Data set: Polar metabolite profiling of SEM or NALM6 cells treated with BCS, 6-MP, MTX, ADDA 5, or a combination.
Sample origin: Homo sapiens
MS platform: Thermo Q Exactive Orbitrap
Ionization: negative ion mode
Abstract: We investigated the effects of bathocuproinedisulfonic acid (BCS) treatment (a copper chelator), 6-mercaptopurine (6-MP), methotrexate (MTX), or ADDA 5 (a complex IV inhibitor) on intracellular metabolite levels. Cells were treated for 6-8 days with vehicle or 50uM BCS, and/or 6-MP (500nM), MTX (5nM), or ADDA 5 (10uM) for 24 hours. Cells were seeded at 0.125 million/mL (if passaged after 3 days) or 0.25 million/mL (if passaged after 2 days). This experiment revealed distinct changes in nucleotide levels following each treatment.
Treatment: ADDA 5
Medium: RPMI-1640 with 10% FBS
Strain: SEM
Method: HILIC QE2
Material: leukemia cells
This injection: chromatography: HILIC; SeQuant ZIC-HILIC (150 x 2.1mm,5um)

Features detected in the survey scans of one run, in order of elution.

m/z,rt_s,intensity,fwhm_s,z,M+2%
422.039,758,6.3e5,3,-,-
492.932,758,5.9e5,3,-,-
427.054,758,5.9e5,3,-,-
407.028,758,5.5e5,3,-,-
260.993,758,5.4e5,3,-,-
424.041,758,4.8e5,3,-,-
409.043,758,4.6e5,3,1,-
263.475,758,4.4e5,4,-,-
276.987,758,4.2e5,3,-,-
364.991,758,3.8e5,3,1,-
391.033,758,3.8e5,3,-,-
362.084,758,3.4e5,3,-,-
379.033,758,3.0e5,4,-,-
351.038,758,3.0e5,3,-,-
78.959,758,2.7e5,6,-,-
198.063,758,2.7e5,6,-,-
363.038,758,2.5e5,22,1,63
458.902,758,2.5e5,23,-,-
423.056,758,2.4e5,3,-,-
137.037,758,2.2e5,50,-,-
404.028,758,2.2e5,3,-,-
100.988,758,2.1e5,6,-,-
456.993,758,2.1e5,5,-,-
134.049,758,1.9e5,6,-,-
265.020,758,1.6e5,4,-,-
303.974,758,1.6e5,4,-,-
302.052,758,1.6e5,3,-,-
332.062,758,1.5e5,3,-,-
345.058,758,1.5e5,4,-,-
426.937,758,1.5e5,4,-,-
146.047,758,1.5e5,14,-,-
353.052,758,1.4e5,17,-,-
235.010,758,1.3e5,4,-,-
383.065,758,1.3e5,15,-,-
506.993,758,1.3e5,5,-,-
247.010,759,5.2e5,14,1,-
337.041,759,4.6e5,29,-,-
360.057,759,3.2e5,17,-,-
153.991,759,2.2e5,9,-,-
184.026,759,1.9e5,12,-,-
